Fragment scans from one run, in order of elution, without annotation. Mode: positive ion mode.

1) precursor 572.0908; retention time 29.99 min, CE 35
# BIG PEAKS, >33%
419.0996
# MID-SIZE PEAKS, 8-33%
393.1085 420.1360
# SMALL PEAKS, <8%
287.1165 394.1444 421.0615 435.1356 436.1608 437.0857 445.0955 461.1068 515.1436 529.2472 530.2253 543.1360 544.2455 553.0965

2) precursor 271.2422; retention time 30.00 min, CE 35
# BIG PEAKS, >33%
175.2066 229.1967
# MID-SIZE PEAKS, 8-33%
109.1246 121.1145 133.1510 135.1657 147.1426 163.1980 173.2136 177.1701 187.1797 189.1652 243.1401 253.1377
# SMALL PEAKS, <8%
125.1324 131.1722 145.0919 203.2228 227.2613 235.1792 239.0736

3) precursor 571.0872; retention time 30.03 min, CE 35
# BIG PEAKS, >33%
419.1053
# MID-SIZE PEAKS, 8-33%
393.1523 420.1172
# SMALL PEAKS, <8%
287.0491 363.1330 375.2247 394.1068 395.1033 421.0493 435.0798 436.1207 437.0560 461.0669 515.2094 527.0777 529.1307 530.2037 543.2235 553.1190

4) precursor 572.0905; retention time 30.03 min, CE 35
# BIG PEAKS, >33%
419.1381
# MID-SIZE PEAKS, 8-33%
393.1860 420.0767
# SMALL PEAKS, <8%
286.1875 287.1230 394.1425 421.1268 435.1014 436.2001 437.0964 445.2209 461.0681 515.1086 529.1716 530.1019 543.1608 553.1589

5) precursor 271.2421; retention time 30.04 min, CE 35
# BIG PEAKS, >33%
175.1548 215.2608 229.2170
# MID-SIZE PEAKS, 8-33%
109.1447 163.1254 173.1833 187.2376 189.1812 201.1900 243.1617 253.1215
# SMALL PEAKS, <8%
91.0524 125.0953 131.0652 159.1289 191.1906 225.0164 227.1738 228.1880 235.0843 239.2718

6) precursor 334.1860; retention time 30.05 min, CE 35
# BIG PEAKS, >33%
244.1422 278.0268
# SMALL PEAKS, <8%
148.1252 198.0324 210.2577 228.1942 313.1228 316.0058

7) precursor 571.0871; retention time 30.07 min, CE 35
# BIG PEAKS, >33%
419.0348
# MID-SIZE PEAKS, 8-33%
393.0726 420.0995
# SMALL PEAKS, <8%
286.1607 287.1698 363.1368 375.1248 394.1801 421.1245 435.1337 436.0803 437.1299 445.1364 461.1673 515.2105 529.0588 530.1966 543.1088 553.1122

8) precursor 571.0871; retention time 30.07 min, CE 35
# BIG PEAKS, >33%
419.1573
# MID-SIZE PEAKS, 8-33%
393.1798 420.1312
# SMALL PEAKS, <8%
287.1651 394.2079 421.0695 435.0699 436.1436 437.1179 529.1815 543.1423 553.1717

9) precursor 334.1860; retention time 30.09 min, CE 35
# BIG PEAKS, >33%
244.2278 277.9873
# MID-SIZE PEAKS, 8-33%
313.2720
# SMALL PEAKS, <8%
148.1069 198.1585 210.2227 228.0454 262.0552 271.0992 285.2816 315.6679 316.2904

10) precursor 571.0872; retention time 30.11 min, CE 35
# BIG PEAKS, >33%
419.1107
# MID-SIZE PEAKS, 8-33%
393.1323 420.0624
# SMALL PEAKS, <8%
286.0797 287.1611 363.0736 394.0714 395.1569 421.0950 435.0977 437.1396 445.2507 515.1144 529.1462 529.9996 543.1265 553.1461

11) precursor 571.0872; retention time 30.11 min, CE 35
# BIG PEAKS, >33%
419.0978
# MID-SIZE PEAKS, 8-33%
393.1171 420.1208
# SMALL PEAKS, <8%
286.2580 287.1170 394.0915 421.1328 435.1594 436.1324 437.1603 445.1346 461.0641 529.1697 530.1385 543.1468 553.0897

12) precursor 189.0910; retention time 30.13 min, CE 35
# BIG PEAKS, >33%
161.1966 171.1121
# MID-SIZE PEAKS, 8-33%
107.0725 121.1613 143.1799 145.1701
# SMALL PEAKS, <8%
119.1553 123.1658 131.0454 133.1131 147.1243 148.0133

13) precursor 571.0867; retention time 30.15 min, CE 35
# BIG PEAKS, >33%
419.1171
# MID-SIZE PEAKS, 8-33%
393.0958 420.1085
# SMALL PEAKS, <8%
286.1216 287.1492 394.1581 395.1032 421.1446 435.0959 436.2336 437.1994 445.1802 515.1445 529.1512 530.1779 543.1472 553.1609

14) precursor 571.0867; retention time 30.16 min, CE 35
# BIG PEAKS, >33%
419.0762 420.0669
# MID-SIZE PEAKS, 8-33%
393.1125 394.1630
# SMALL PEAKS, <8%
287.1318 395.2468 421.1714 435.1006 436.1479 437.0626 445.1565 529.0933 530.1481 543.1248 544.1276 553.1631

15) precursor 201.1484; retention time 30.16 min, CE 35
# BIG PEAKS, >33%
183.1710
# MID-SIZE PEAKS, 8-33%
160.1061 165.1060
# SMALL PEAKS, <8%
155.0732 159.0922

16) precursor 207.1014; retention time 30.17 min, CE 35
# BIG PEAKS, >33%
133.1322 145.0919 151.0823 189.1354 191.0137
# MID-SIZE PEAKS, 8-33%
89.1064 163.0723 171.2094 179.1770 186.2121 193.1028
# SMALL PEAKS, <8%
105.0596 107.1346 108.9979 111.1090 119.0416 131.1535 137.0359 143.1220 147.1542 156.0426 165.1758 166.0332 177.1727 183.8805 192.1272 198.2146

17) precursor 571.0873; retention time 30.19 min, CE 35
# BIG PEAKS, >33%
419.0820
# MID-SIZE PEAKS, 8-33%
393.1017 420.0899
# SMALL PEAKS, <8%
286.1329 287.1384 363.1766 375.1042 394.1360 421.1495 435.1025 436.1921 437.1306 445.1073 515.1080 527.1347 529.1212 530.1193 543.1096 553.1341

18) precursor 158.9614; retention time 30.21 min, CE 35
# BIG PEAKS, >33%
96.9964
# MID-SIZE PEAKS, 8-33%
114.9453 118.0590 129.0695
# SMALL PEAKS, <8%
101.0775 107.0888 117.0280 131.0309 137.9620

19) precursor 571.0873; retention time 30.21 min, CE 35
# BIG PEAKS, >33%
419.0864 420.0746
# MID-SIZE PEAKS, 8-33%
393.0973 394.1282
# SMALL PEAKS, <8%
287.1229 395.1688 421.0823 435.1464 436.0823 437.1059 445.0245 446.1323 461.0615 515.1534 529.1123 530.1039 543.0896 544.2093 553.1689 554.1802

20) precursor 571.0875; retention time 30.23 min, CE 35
# BIG PEAKS, >33%
419.0831
# MID-SIZE PEAKS, 8-33%
393.1158 420.1006
# SMALL PEAKS, <8%
286.0388 287.1610 375.1459 394.1504 395.2482 421.1551 435.1245 436.1953 437.1285 445.0789 515.2547 529.1201 530.1309 543.2020 553.1359

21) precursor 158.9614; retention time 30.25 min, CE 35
# BIG PEAKS, >33%
97.0122
# MID-SIZE PEAKS, 8-33%
115.1429 117.0153 118.0843
# SMALL PEAKS, <8%
101.0941 107.0125 128.9709 138.0796 141.1583

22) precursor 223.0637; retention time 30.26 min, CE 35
# BIG PEAKS, >33%
207.0520
# MID-SIZE PEAKS, 8-33%
209.0564
# SMALL PEAKS, <8%
205.1334

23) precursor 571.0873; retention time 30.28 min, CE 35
# BIG PEAKS, >33%
419.1193
# MID-SIZE PEAKS, 8-33%
393.1202 420.1483
# SMALL PEAKS, <8%
286.0527 287.1193 363.1263 375.0125 391.2496 394.1279 421.1864 435.0541 436.1316 437.1898 445.1022 460.9465 515.3077 529.1857 530.1729 543.0875 553.1409

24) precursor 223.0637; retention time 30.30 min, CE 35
# BIG PEAKS, >33%
207.0795
# MID-SIZE PEAKS, 8-33%
209.0802
# SMALL PEAKS, <8%
205.1614

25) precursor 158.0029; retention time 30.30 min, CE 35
# BIG PEAKS, >33%
117.0119
# MID-SIZE PEAKS, 8-33%
107.0082

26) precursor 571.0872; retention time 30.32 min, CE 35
# BIG PEAKS, >33%
419.1189
# MID-SIZE PEAKS, 8-33%
393.1219 420.1009
# SMALL PEAKS, <8%
287.1482 363.1766 375.1931 391.1081 394.1587 395.0939 417.2177 421.0593 435.1198 436.1736 437.1445 445.1295 515.2212 526.9313 529.0340 530.1200 543.1808 553.2736

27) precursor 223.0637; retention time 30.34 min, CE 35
# BIG PEAKS, >33%
207.0930
# MID-SIZE PEAKS, 8-33%
209.1132
# SMALL PEAKS, <8%
205.1914

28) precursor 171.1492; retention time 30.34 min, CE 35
# BIG PEAKS, >33%
130.0639 153.1428
# MID-SIZE PEAKS, 8-33%
111.1413 135.1036 141.1663 161.9972
# SMALL PEAKS, <8%
83.1059 97.1066 128.1340 137.0690 138.9522 139.8416 148.0653 151.0090 154.1406 158.9670

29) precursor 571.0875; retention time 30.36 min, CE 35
# BIG PEAKS, >33%
419.0599
# MID-SIZE PEAKS, 8-33%
393.0400 420.1010
# SMALL PEAKS, <8%
271.0225 285.9865 287.1421 363.1747 375.1289 394.1315 421.1758 435.0924 436.1537 437.1888 445.1027 446.0973 461.1597 515.1965 527.2903 529.1354 530.1415 543.0802 553.1208

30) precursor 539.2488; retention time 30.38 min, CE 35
# BIG PEAKS, >33%
189.1924 197.2189 207.1718 273.1777 291.1300 455.2525
# MID-SIZE PEAKS, 8-33%
179.1569 520.7026 521.3850
# SMALL PEAKS, <8%
159.1318 173.1050 183.2343 191.2368 192.1856 213.1434 215.2560 217.2087 231.0361 234.8302 254.9474 259.0606 271.2645 277.3312 289.2014 297.1786 315.0178 393.2997 399.0647 411.2421 419.3069 437.1599 445.0558 481.1505 485.2899 495.1956 503.1979

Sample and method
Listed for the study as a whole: Physcomitrium patens, blank sample
MS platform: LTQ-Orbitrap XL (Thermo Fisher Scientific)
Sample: treatment: control; strain: Gransden; tissue: gametophore; organism: Physcomitrium patens
Project: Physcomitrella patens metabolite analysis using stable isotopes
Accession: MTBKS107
